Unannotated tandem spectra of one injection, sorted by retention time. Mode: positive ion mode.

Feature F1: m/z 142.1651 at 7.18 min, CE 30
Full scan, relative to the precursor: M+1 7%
51.6953 16
52.5156 15
81.9975 18
86.0961 17
96.1594 999

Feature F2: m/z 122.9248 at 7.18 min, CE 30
58.0158 829
107.9002 999

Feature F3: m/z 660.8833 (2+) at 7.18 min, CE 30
101.0711 102
120.0812 219
126.0551 59
169.1341 270
183.1133 96
195.1138 72
197.1291 482
199.1083 412
217.1348 101
227.1033 701
229.1192 226
242.1510 57
245.1310 149
246.6632 62
247.1295 80
296.1981 426
326.1728 78
342.1822 254
344.1826 999
345.1857 58
358.2129 57
367.2720 70
395.2659 191
427.2702 119
454.2309 62
455.2681 221
472.2996 74
492.3185 82
555.3301 71
583.3256 414
736.4417 206
849.5277 111
878.5157 107
926.4999 220
977.5838 575
978.5897 125

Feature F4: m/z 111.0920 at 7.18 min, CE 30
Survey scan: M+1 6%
70.0653 220
111.0920 999

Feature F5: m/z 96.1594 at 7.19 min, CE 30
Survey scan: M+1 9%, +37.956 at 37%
68.0498 201
79.0545 306
81.0574 999

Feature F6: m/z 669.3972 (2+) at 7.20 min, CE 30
120.0809 131
169.1339 170
195.1122 33
197.1293 351
199.1089 347
217.1349 105
227.1034 534
229.1187 184
245.1297 63
247.1273 53
296.1970 328
297.2009 40
326.1727 57
342.1812 180
344.1822 999
345.1846 247
367.2696 48
393.2495 41
395.2671 153
427.2706 66
454.2314 55
455.2655 125
456.2747 34
472.2978 55
486.2706 67
492.3195 35
583.3264 317
584.3312 46
736.4357 154
737.4280 47
850.5292 61
878.5060 36
926.4960 151
927.4991 115
977.5787 408
978.5859 427

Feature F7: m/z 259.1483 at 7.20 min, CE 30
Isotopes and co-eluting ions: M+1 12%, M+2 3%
53.0176 505
53.1206 549
89.7863 578
110.4690 677
111.7215 586
122.9246 999
126.0671 907
199.4433 917

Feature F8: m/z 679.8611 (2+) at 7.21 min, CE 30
103.9640 50
116.0709 119
169.1342 415
197.1289 587
213.1239 999
214.1274 65
232.8980 57
250.7953 57
296.1967 454
395.2704 83
679.8589 131
828.2414 59
865.3847 127
964.4567 743
965.4571 375
1063.5197 119
1145.6888 211
1146.7015 84
1162.5856 131
1163.5782 90
1207.6976 63
1211.8937 70

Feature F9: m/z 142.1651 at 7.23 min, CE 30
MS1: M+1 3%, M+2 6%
60.3627 86
62.7357 71
86.0963 406
88.2468 79
96.0527 142
96.1596 999
113.9639 100
118.1620 77
124.4031 78

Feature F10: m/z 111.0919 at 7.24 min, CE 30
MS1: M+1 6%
70.0653 211
111.0919 999

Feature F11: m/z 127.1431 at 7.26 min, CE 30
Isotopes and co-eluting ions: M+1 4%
127.1208 9
127.1431 999
127.1661 6
127.1713 7

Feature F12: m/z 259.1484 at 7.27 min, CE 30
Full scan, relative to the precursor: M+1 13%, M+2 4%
53.1040 811
54.1323 755
58.9721 959
66.3245 900
110.6061 999
139.4770 852

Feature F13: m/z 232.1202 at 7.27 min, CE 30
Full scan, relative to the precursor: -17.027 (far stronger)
104.0595 79
125.9133 92
141.0005 394
142.0036 389
158.0273 510
159.0305 732
198.9148 95
201.1862 126
215.0936 999

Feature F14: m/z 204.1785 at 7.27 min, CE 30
60.0811 205
85.0286 999
144.1023 37
145.0499 200

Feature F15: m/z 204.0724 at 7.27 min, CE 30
60.0811 206
85.0286 999
144.1023 41
145.0499 215

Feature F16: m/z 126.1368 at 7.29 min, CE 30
63.0804 6
84.0447 8
126.1368 999

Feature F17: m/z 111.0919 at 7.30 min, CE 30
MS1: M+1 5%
70.0653 221
111.0919 999

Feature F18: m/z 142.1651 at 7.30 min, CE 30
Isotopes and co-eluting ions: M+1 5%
78.1267 52
96.1594 999
142.1656 31

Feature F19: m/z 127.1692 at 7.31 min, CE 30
66.1156 389
68.1297 999
127.1660 60

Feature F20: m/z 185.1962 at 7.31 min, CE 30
72.0810 46
113.1077 28
114.0915 49
114.1111 31
117.9803 13
127.1431 999
141.1391 34

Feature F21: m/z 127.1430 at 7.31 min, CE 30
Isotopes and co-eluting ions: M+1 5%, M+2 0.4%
66.1156 69
68.1297 181
127.1431 999

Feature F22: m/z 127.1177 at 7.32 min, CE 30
127.1213 6
127.1431 999
127.1661 7
127.1705 6

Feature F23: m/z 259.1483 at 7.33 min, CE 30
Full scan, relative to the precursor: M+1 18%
57.7708 672
68.9321 696
80.2797 699
108.3641 999
172.4147 745
203.1495 751
249.5209 764

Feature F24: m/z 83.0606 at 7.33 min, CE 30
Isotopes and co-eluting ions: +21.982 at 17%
56.0499 15
83.0606 999

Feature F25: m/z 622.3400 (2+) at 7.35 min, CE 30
105.6142 17
115.0771 17
116.3904 29
126.6423 18
169.1340 714
171.1503 22
197.1292 728
210.6521 20
245.1140 108
296.1596 34
296.1973 416
367.2711 88
395.2651 139
449.2542 18
577.3134 25
622.3384 291
720.3716 142
752.3563 104
819.4340 26
849.2257 21
849.4144 999
850.4191 153
918.5116 44
948.4840 275
971.5759 24
999.5579 78
1047.5514 536
1048.5468 123
1146.6151 31

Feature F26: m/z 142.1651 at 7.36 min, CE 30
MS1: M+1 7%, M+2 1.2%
62.2640 15
74.7334 17
78.1266 27
86.0969 37
96.0527 40
96.1594 999
113.9644 27

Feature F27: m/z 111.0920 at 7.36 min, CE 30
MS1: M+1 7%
70.0654 212
111.0920 999

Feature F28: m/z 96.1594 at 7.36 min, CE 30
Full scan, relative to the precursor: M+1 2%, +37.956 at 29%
62.0889 312
68.0499 169
79.0539 176
81.0575 999

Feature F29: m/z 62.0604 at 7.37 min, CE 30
62.0604 999

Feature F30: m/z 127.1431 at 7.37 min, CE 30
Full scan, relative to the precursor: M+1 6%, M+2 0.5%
66.1156 72
68.1297 167
127.1430 999

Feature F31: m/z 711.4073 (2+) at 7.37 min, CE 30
101.0713 70
120.0811 124
169.1340 77
183.1131 68
197.1290 132
199.1082 471
217.1342 78
227.1032 627
229.1189 240
245.1313 92
247.1298 77
280.1662 60
296.1976 101
298.1769 241
326.1722 61
342.1820 194
344.1824 999
345.1852 65
369.2511 59
397.2454 254
427.2708 89
454.2306 46
455.2680 168
468.3204 50
472.2993 68
478.3023 70
496.3141 285
555.3291 65
583.3254 402
584.3293 60
593.3658 51
837.4904 135
926.5010 184
950.5746 75
1078.6342 432
1079.6378 135

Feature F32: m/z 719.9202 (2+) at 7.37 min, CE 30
101.0711 50
120.0809 82
169.1344 73
183.1135 71
197.1284 91
199.1083 430
217.1333 48
227.1032 559
229.1186 190
245.1297 76
247.1296 65
296.1979 67
298.1768 182
326.1717 77
342.1820 136
344.1824 999
345.1857 96
369.2503 54
395.2669 30
397.2460 249
427.2710 86
455.2703 156
468.3172 45
472.2924 63
478.3034 77
496.3139 248
555.3307 56
583.3247 325
584.3282 51
593.3641 47
837.4917 111
926.5016 206
927.4974 68
950.5734 64
1078.6342 555
1079.6423 240

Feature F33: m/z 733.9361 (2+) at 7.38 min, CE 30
120.0811 86
169.1341 69
197.1288 83
199.1083 350
227.1033 522
229.1192 183
245.1313 76
296.1970 106
298.1777 212
326.1719 65
342.1823 142
344.1826 999
397.2451 237
427.2740 76
455.2696 159
472.3018 71
478.3041 64
496.3144 287
583.3263 351
597.3220 72
661.8427 391
662.3445 443
662.8439 97
683.8559 164
684.3592 186
684.8578 69
711.3766 490
711.8779 596
712.3760 144
837.4925 120
926.5020 278
950.5770 88
1078.6357 554
1079.6373 149
1300.6949 78
1301.6989 107

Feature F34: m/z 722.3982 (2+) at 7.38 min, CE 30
169.1339 121
171.1133 170
171.1489 37
197.1290 169
199.1084 192
199.1434 59
227.1030 45
280.1663 55
296.1983 104
298.1770 313
344.1828 101
369.2522 66
397.2457 242
468.3200 46
474.7465 46
478.3051 39
496.3142 164
720.3698 56
722.3989 323
752.3651 44
803.4165 51
831.3945 38
849.4153 263
850.4152 39
851.4288 81
926.5024 39
948.4841 999
949.4862 221
1028.5881 40
1047.5514 370
1048.5543 96
1100.6169 101
1146.6189 250
1147.6279 83
1245.6906 121
1246.6974 40

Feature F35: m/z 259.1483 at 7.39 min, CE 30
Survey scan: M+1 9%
76.1882 519
174.2173 500
188.0685 657
199.4326 999

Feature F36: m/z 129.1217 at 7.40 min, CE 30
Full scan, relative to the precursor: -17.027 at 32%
68.0497 29
100.0949 45
112.0951 999
129.1216 294

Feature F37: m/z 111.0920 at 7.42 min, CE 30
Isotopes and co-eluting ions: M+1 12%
70.0654 228
111.0920 999

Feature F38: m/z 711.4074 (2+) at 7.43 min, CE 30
101.0711 51
120.0812 109
169.1342 60
183.1141 59
197.1289 104
199.1086 363
217.1343 48
227.1033 572
229.1190 168
245.1292 62
247.1302 59
280.1672 48
296.1971 88
298.1772 188
342.1822 153
344.1826 999
345.1848 59
369.2514 56
397.2450 241
427.2719 68
454.2298 44
455.2687 147
468.3196 63
472.2939 63
478.3010 64
496.3140 258
555.3306 46
583.3259 402
593.3642 48
837.4943 137
926.5020 222
927.5021 53
950.5740 85
979.5548 56
1078.6316 515
1079.6356 164

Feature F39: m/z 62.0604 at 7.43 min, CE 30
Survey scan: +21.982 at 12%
62.0604 999

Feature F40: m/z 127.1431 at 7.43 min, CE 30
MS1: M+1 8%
64.1035 10
66.1156 67
68.1297 176
81.9252 7
127.1431 999

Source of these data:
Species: Homo sapiens
Acquired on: Thermo Q Exactive Plus Orbitrap
Method: HILIC, positive mode
Material: jejunum lumen supernatant
Time: time point 17
Sample: factor: Time point 17
Dataset: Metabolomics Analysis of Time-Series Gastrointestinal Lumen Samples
